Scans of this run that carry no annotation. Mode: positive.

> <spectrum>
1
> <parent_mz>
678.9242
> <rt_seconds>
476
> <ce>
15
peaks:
647.788 100
243.092 91
222.122 80
563.641 75
357.331 73
586.683 71
663.259 71
266.188 64
435.170 60
456.208 60
538.232 60
566.705 60
187.114 58
503.732 58

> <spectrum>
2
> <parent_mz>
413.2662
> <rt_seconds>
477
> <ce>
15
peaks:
293.829 100
279.837 75
324.830 72
289.755 70
339.828 64
357.802 61
240.879 59
281.025 59
256.853 59
230.912 58
263.815 58
331.831 54
413.265 54
235.049 51

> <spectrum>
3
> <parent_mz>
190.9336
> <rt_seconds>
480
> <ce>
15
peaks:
122.970 100
135.046 89
122.035 73
132.904 53
135.891 53
111.891 45
107.051 44
134.896 40
173.087 35
166.930 33
181.160 33
124.955 31
150.912 31
122.065 29

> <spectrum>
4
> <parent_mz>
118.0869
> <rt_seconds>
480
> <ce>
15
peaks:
114.575 100

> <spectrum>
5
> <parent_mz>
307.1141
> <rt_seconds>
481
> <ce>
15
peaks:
209.873 100
227.883 44
250.896 24
210.877 20
250.905 13
207.880 12
228.890 11
207.872 11
192.874 9
210.869 7
250.014 7
251.870 7
142.014 7
148.074 7

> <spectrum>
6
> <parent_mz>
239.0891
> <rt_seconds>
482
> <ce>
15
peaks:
132.906 100
156.862 70
169.889 64
196.117 55
213.111 45
150.916 44
168.909 41
138.916 39
201.885 38
216.866 36
137.039 36
172.860 35
179.992 29
192.879 29

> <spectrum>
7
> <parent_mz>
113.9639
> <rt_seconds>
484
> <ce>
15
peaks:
110.351 100

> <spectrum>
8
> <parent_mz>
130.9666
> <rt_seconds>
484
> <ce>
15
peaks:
125.962 100
113.964 62

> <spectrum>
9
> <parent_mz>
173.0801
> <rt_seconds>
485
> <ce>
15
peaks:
131.087 100
112.958 86
130.967 68
159.997 40
134.067 39
106.965 36
115.053 35
155.065 33
156.058 32
161.121 32
143.078 29
117.104 25
114.949 22
158.094 22

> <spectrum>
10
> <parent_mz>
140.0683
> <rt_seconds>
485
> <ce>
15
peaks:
129.073 100

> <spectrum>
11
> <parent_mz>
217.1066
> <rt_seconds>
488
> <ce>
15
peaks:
144.964 100
127.078 89
128.063 89
120.953 82
136.935 80
121.077 68
159.020 64
136.083 48
152.077 45
155.073 45
156.079 41
109.105 40
183.033 39
205.827 39

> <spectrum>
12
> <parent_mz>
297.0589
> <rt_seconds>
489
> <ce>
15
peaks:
140.918 100
158.932 73
193.882 65
237.885 53
171.864 41
127.864 38
225.915 35
139.866 35
120.079 35
181.978 34
209.985 32
244.994 32
213.888 31
216.855 31

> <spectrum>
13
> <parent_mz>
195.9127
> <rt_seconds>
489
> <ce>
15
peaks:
136.970 100
118.963 76
154.981 70
138.962 54
148.911 52
138.953 51
140.898 48
156.921 42
154.965 34
115.953 33
139.866 31
156.960 30
122.951 30
115.964 28

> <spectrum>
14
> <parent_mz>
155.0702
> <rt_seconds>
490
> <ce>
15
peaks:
113.964 100
115.963 65
144.111 60
111.045 39

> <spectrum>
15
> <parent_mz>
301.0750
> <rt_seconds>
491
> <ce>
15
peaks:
172.863 100
209.872 87
208.859 79
211.066 61
263.172 59
142.972 58
227.013 55
139.063 50
214.859 50
217.046 49
174.901 47
202.015 44
205.063 43
219.847 40

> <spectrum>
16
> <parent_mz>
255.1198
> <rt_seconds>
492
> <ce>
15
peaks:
180.919 100
196.937 100
194.961 79
184.884 39
234.810 37
140.919 36
144.992 32
184.946 31
194.023 30
106.086 29
106.078 26
139.992 26
157.032 25
192.923 24

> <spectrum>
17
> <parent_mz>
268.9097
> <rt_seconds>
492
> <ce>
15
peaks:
130.924 100
171.859 83
244.920 79
135.028 67
155.858 57
171.221 53
182.033 52
166.904 50
182.155 48
136.931 45
208.904 45
216.252 45
199.032 41
102.978 40

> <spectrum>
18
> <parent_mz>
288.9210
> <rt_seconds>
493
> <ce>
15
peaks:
229.873 100
210.099 76
151.912 61
151.922 55
148.931 48
153.004 43
214.882 41
164.967 38
206.885 37
206.821 34
136.973 33
256.078 31
204.889 28
100.909 27

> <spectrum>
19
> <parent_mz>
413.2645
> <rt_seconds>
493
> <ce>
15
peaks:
301.147 100
294.836 75
248.821 74
285.142 74
328.178 68
262.726 64
271.808 62
354.969 62
321.840 57
249.835 55
256.843 55
295.861 51
326.810 51
311.826 49

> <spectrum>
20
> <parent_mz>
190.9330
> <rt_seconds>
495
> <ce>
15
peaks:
135.044 100
107.049 45
110.963 41
132.903 36
123.919 33
170.902 28
114.031 27
163.844 23
170.926 23
184.098 22
189.071 20
134.098 17
147.025 17
136.048 17

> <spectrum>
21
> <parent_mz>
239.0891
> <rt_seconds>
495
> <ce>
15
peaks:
216.833 100
213.104 90
167.919 73
151.924 66
156.889 60
133.905 50
151.954 47
203.824 44
125.110 42
221.128 40
136.905 37
234.219 37
178.930 37
110.978 35

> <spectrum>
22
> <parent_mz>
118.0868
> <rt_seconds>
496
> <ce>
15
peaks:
118.083 100
118.088 77
107.072 65

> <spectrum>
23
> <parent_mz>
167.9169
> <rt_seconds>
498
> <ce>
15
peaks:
112.957 100
112.953 89
167.914 66
136.062 56
130.105 46

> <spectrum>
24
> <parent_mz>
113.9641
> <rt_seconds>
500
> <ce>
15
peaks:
105.546 100

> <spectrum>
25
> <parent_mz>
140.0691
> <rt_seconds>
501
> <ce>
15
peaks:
114.474 100

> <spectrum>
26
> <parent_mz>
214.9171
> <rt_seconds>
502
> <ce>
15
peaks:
147.998 100
146.937 86
154.953 62
201.056 60
112.920 55
201.138 49
148.003 48
133.931 45
111.047 44
186.104 44
118.920 40
198.103 35
113.058 34
150.002 34

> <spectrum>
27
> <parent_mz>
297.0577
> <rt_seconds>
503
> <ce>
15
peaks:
172.870 100
194.895 74
238.868 67
214.918 56
103.044 54
132.904 54
171.858 53
183.102 53
263.864 50
189.865 49
194.879 48
140.919 47
235.044 47
192.888 46

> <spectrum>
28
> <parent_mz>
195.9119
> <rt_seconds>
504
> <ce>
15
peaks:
136.975 100
137.972 99
118.964 49
120.954 42
136.971 42
106.960 34
147.006 30
136.050 28
116.933 27
154.984 21
133.913 20
154.978 20
154.903 18
138.953 17

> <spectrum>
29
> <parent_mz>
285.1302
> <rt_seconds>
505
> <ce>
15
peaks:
209.874 100
207.879 30
170.868 27
271.149 26
210.879 24
228.880 19
144.866 17
232.827 16
116.943 15
136.086 15
213.263 14
113.906 13
111.889 12
222.933 12

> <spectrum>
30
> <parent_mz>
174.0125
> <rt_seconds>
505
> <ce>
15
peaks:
137.041 100
114.951 56
157.041 51
118.919 40
147.090 39
137.975 37
138.952 35
102.046 30
113.964 28
131.928 26

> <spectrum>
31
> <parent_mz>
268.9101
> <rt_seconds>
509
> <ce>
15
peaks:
263.261 100
132.904 77
210.882 63
188.919 56
112.902 55
192.876 51
209.875 49
185.887 47
140.917 45
159.117 42
168.922 40
181.029 38
203.178 38
206.826 37

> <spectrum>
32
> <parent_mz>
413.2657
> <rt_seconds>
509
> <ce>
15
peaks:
177.102 100
363.922 95
124.053 74
339.829 74
297.849 69
302.849 62
202.085 57
300.859 57
209.109 55
290.795 55
372.993 53
180.894 52
250.836 52
266.190 52

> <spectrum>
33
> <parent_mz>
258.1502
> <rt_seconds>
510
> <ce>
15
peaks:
198.930 100
157.895 95
180.926 62
128.870 45
199.927 31
201.891 31
180.920 30
104.900 27
197.938 27
215.792 27
151.103 26
214.078 25
216.940 25
217.069 25

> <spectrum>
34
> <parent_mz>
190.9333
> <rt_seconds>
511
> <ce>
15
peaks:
150.916 100
130.924 82
107.048 79
132.904 65
106.082 58
109.958 56
147.996 54
169.968 54
163.176 52
160.980 51
173.025 51
152.012 40
163.877 40
169.926 40

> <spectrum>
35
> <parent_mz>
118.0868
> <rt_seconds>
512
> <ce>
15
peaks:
109.747 100
118.085 74

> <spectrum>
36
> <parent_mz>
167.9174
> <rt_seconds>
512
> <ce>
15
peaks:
112.959 100
112.955 100
120.976 76
110.959 64
106.963 60
129.064 55
150.026 45
109.063 39
148.977 39

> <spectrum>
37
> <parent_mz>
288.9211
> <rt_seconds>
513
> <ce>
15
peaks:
229.870 100
172.860 84
148.937 50
154.985 47
144.871 44
132.904 40
230.884 39
142.914 38
251.020 37
140.911 36
114.878 35
114.918 34
128.875 34
102.966 31

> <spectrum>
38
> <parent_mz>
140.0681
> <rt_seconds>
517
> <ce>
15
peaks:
101.856 100
104.927 37

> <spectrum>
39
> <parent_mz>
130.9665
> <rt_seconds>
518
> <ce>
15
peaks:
113.876 100
111.675 60

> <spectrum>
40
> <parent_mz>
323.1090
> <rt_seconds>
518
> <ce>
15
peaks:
222.831 100
194.882 68
198.884 61
220.869 40
238.864 39
287.323 39
158.927 36
191.072 34
134.904 33
204.924 32
162.938 31
241.124 30
205.841 29
179.038 28

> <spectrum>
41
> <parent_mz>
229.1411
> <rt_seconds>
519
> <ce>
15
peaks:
132.904 100
130.925 25
174.990 23
172.863 21
104.050 16
148.938 16
179.009 15
179.910 15
144.938 14
150.913 14
183.121 14
111.912 12
214.126 12
130.897 11

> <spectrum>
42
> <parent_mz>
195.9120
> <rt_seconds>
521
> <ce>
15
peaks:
154.982 100
136.971 54
138.965 43
138.960 31
138.955 20
113.965 19
136.046 18
120.950 17
136.986 15
123.985 15
152.051 15
107.963 13
134.893 13
129.063 12

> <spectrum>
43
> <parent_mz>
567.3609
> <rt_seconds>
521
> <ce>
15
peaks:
567.365 100
202.108 97
567.356 57
341.190 53
145.052 43
476.742 38
322.660 34
375.181 33
508.701 31
203.110 30
184.078 29
485.285 28
420.736 27
418.202 27

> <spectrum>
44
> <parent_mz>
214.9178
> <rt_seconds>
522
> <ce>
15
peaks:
136.931 100
147.995 51
134.939 24
159.091 23
131.083 23
150.932 23
115.053 22
174.012 22
192.977 18
161.918 18
188.059 18
149.000 15
200.120 14
201.050 14

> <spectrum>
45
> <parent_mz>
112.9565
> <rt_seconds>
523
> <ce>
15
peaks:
102.798 100
107.821 36

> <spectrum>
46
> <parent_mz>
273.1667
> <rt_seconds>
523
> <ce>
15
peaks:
273.168 100
154.984 70
150.914 45
184.937 42
115.956 41
136.974 35
172.860 33
197.008 30
215.023 30
219.885 28
172.866 27
158.930 23
141.927 22
194.912 22

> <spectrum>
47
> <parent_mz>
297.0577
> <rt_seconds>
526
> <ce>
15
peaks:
214.918 100
171.859 91
147.998 65
136.974 58
163.000 52
173.857 43
148.986 38
209.871 37
127.052 36
127.865 36
222.874 36
171.853 33
176.931 33
208.847 31

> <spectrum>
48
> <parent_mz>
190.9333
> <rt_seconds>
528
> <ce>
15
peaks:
132.908 100
135.043 91
127.911 86
150.911 82
132.900 68
150.917 64
130.909 39
134.032 38
178.080 32
108.050 31
116.062 29
188.233 28
134.942 28
136.973 27

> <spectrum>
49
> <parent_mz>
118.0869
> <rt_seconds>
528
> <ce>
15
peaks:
118.088 100

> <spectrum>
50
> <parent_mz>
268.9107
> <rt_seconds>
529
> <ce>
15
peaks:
182.938 100
198.935 88
180.872 78
156.892 70
138.963 56
208.897 56
192.870 51
121.101 46
206.120 41
168.058 40
132.901 38
212.882 35
233.858 33
211.124 31

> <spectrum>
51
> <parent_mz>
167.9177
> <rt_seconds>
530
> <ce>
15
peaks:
112.956 100
127.053 78
156.079 51
130.967 46
130.961 42
150.035 40

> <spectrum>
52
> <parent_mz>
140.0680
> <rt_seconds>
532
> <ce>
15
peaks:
127.148 100
130.994 35
108.672 31
101.738 25

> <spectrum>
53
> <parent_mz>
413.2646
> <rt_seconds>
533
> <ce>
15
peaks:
311.832 100
249.837 97
268.926 92
254.810 85
250.882 77
204.237 75
266.808 71
265.813 69
272.793 60
136.922 58
302.833 58
249.830 57
378.969 56
211.852 54

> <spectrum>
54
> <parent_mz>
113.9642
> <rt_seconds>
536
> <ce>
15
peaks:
111.716 100

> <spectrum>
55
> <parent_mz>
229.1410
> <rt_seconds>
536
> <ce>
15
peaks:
132.904 100
149.904 71
100.916 45
189.072 34
190.946 30
215.090 29
142.930 28
150.919 28
196.934 28
114.917 27
118.920 27
134.902 27
150.828 26
173.931 25

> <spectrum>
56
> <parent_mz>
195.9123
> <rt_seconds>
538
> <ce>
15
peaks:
136.973 100
156.963 18
186.037 16
120.952 15
115.058 13
154.984 12
133.039 12
113.987 11
106.963 10
138.043 10
137.117 9
137.975 8
165.071 8
132.903 7

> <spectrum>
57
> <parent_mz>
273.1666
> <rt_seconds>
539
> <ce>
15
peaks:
273.167 100
132.903 12
156.912 9
128.870 9
134.996 6
140.920 5
114.950 5
152.059 5
145.873 5
134.150 5
199.922 4
204.011 4
197.013 4
246.212 4

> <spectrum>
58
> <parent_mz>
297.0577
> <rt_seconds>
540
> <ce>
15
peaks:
131.167 100
140.919 81
136.972 80
214.919 65
174.008 63
245.148 59
278.215 56
220.873 54
259.857 54
240.112 52
156.888 51
158.929 50
259.895 49
171.859 46

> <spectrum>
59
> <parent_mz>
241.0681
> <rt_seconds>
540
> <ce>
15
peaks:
225.852 100
167.919 65
157.907 48
116.950 46
193.066 46
156.887 44
178.918 40
108.044 38
141.918 38
174.941 32
143.919 30
166.930 30
180.016 30
167.868 28

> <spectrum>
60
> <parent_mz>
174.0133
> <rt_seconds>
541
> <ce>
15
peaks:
148.012 100
132.060 88
114.997 58
112.148 54
105.947 48
137.042 47
147.064 44
116.932 40
119.964 39
119.061 33
136.977 33
132.906 33
160.065 29

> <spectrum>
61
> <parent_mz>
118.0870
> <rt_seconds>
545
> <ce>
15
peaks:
118.086 100

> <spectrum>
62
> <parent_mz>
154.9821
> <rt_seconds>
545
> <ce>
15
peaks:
113.964 100
113.967 54
131.974 47
115.055 26

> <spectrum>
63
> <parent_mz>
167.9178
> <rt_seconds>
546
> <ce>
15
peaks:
124.002 100
108.963 47
112.958 42
152.104 42
102.967 33
111.972 33
120.977 33

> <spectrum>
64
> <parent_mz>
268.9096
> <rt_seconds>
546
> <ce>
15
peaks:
132.904 100
185.881 56
182.932 45
168.020 40
172.089 39
187.881 39
210.890 38
171.857 33
100.915 33
171.861 32
116.910 32
160.880 32
176.913 31
157.086 29

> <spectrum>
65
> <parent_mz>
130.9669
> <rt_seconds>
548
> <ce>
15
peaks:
128.309 100
103.116 65

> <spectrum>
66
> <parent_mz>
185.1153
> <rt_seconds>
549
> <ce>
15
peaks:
120.976 100
149.903 54
145.072 53
100.959 48
136.972 44
145.104 44
138.991 27
120.940 26
132.906 23

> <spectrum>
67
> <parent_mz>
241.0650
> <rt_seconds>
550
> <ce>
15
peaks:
119.925 100
168.080 85
180.054 78
167.201 70
195.046 67
103.055 61
162.936 61
181.092 61
153.004 61
104.111 52
183.079 52
126.124 43
149.909 41
158.890 41

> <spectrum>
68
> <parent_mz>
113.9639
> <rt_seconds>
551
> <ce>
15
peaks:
103.706 100

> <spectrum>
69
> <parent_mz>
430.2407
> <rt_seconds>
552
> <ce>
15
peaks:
216.123 100
159.065 57
217.127 20
115.041 16
102.092 11
123.120 9
160.067 7
388.963 7
279.037 6
136.063 6
123.116 5
365.008 4
430.238 4
320.760 4

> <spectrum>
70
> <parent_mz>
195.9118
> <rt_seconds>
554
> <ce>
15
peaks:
136.973 100
154.983 43
138.969 20
128.060 13
100.950 13
121.955 12
173.099 10
179.037 9
153.965 9
108.049 8
135.092 7
138.954 6
156.960 6
103.057 6

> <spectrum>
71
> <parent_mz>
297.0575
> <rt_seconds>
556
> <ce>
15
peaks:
130.925 100
148.933 38
171.861 37
179.012 27
189.868 26
197.014 25
248.992 24
262.828 24
199.069 22
276.936 20
279.289 20
194.913 19
143.055 17
236.869 17

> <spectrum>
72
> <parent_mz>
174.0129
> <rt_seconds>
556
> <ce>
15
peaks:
158.923 100
137.042 93
154.983 82
119.032 70
138.949 66
148.017 66
136.970 56

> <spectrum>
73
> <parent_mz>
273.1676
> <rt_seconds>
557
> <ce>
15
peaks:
128.874 100
120.978 77
235.046 72
138.990 64
273.169 63
136.973 59
190.875 51
154.983 48
114.953 41
173.909 38
238.838 35
215.028 34
253.896 34
191.941 32

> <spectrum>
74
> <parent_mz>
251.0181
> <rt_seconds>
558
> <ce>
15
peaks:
149.907 100
132.905 52
167.916 25
130.925 7
151.908 7
129.001 6
191.936 6
190.927 6
150.908 6
177.901 6
151.915 6
190.936 6
169.911 5
133.825 4

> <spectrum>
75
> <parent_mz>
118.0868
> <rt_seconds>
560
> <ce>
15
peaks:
118.083 100
111.872 35

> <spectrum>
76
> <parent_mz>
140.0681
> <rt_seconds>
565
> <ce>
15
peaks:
140.070 100
108.362 57
108.416 47

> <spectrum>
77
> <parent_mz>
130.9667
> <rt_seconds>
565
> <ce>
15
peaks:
124.960 100

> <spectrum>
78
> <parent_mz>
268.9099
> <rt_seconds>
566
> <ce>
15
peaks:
132.904 100
223.114 82
192.870 70
199.871 66
212.892 58
178.906 54
135.000 51
245.894 49
209.872 46
170.087 42
208.902 42
219.959 42
156.891 38
217.039 38

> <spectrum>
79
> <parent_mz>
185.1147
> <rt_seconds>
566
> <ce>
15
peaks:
138.987 100
120.979 71
105.070 57
164.014 38
170.096 38
145.101 31
144.998 28
102.862 26
150.915 26

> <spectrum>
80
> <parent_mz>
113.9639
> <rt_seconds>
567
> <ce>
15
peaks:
105.595 100
101.336 96
101.444 43

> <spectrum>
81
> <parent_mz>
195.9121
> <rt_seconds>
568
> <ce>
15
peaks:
136.972 100
154.982 60
120.954 18
123.992 16
156.961 15
154.986 12
154.908 11
138.972 11
174.918 11
118.923 11
141.070 11
156.079 10
137.973 9
156.986 7

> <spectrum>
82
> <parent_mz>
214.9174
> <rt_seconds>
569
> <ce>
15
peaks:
174.015 100
147.998 97
130.927 54
105.072 47
141.067 46
179.070 41
136.929 35
148.939 32
111.045 31
157.075 31
178.929 28
176.933 25
147.993 24
149.000 24

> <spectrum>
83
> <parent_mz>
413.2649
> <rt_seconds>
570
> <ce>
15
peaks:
413.259 100
190.926 42
264.800 40
339.834 37
317.948 35
294.795 34
253.215 31
342.274 31
301.132 30
355.757 30
128.071 29
192.826 25
279.139 25
301.147 25

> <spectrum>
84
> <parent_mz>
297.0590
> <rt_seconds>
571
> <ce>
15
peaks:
188.924 100
233.862 72
234.864 56
114.842 49
232.205 48
171.858 45
287.771 45
171.012 44
210.880 42
241.009 41
173.859 35
157.073 32
252.912 32
265.724 32

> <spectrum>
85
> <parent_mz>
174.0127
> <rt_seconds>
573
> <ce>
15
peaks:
137.040 100
136.972 89
116.931 79
109.101 73
154.981 56
114.950 38
131.075 36
137.044 33
118.059 33
134.944 30
118.921 22
160.901 22

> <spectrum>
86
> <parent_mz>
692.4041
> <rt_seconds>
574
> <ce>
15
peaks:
613.103 100
474.252 86
621.629 84
242.157 75
631.242 73
669.367 60
268.141 58
684.319 58
499.431 57
618.682 56
322.176 53
356.800 53
433.204 53
159.093 52

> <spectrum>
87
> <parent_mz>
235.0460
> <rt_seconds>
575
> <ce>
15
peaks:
133.912 100
156.974 66
132.905 54
116.934 34
153.901 31
133.104 31
149.903 29
149.908 24
136.936 23
152.931 22
150.916 21
168.923 21
180.076 19
195.917 18

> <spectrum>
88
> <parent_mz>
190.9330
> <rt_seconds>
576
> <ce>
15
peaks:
134.998 100
113.022 95
107.053 85
102.122 66
121.044 61
107.049 59
130.923 58
150.912 56
148.077 54
135.042 51
135.887 51
187.802 51
122.969 49
187.238 49

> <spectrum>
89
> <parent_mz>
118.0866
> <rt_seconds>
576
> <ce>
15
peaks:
118.087 100
109.610 75

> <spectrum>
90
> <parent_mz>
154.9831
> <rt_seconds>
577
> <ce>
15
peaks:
113.964 100
111.047 61
154.986 40
136.975 20
139.033 14

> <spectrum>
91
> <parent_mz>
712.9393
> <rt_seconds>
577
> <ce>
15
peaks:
216.124 100
159.065 38
298.203 29
123.119 25
285.182 16
499.302 16
217.128 14
298.193 12
445.807 10
387.300 10
285.174 10
102.090 9
299.205 9
159.070 9

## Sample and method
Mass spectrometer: Waters SYNAPT G2-S
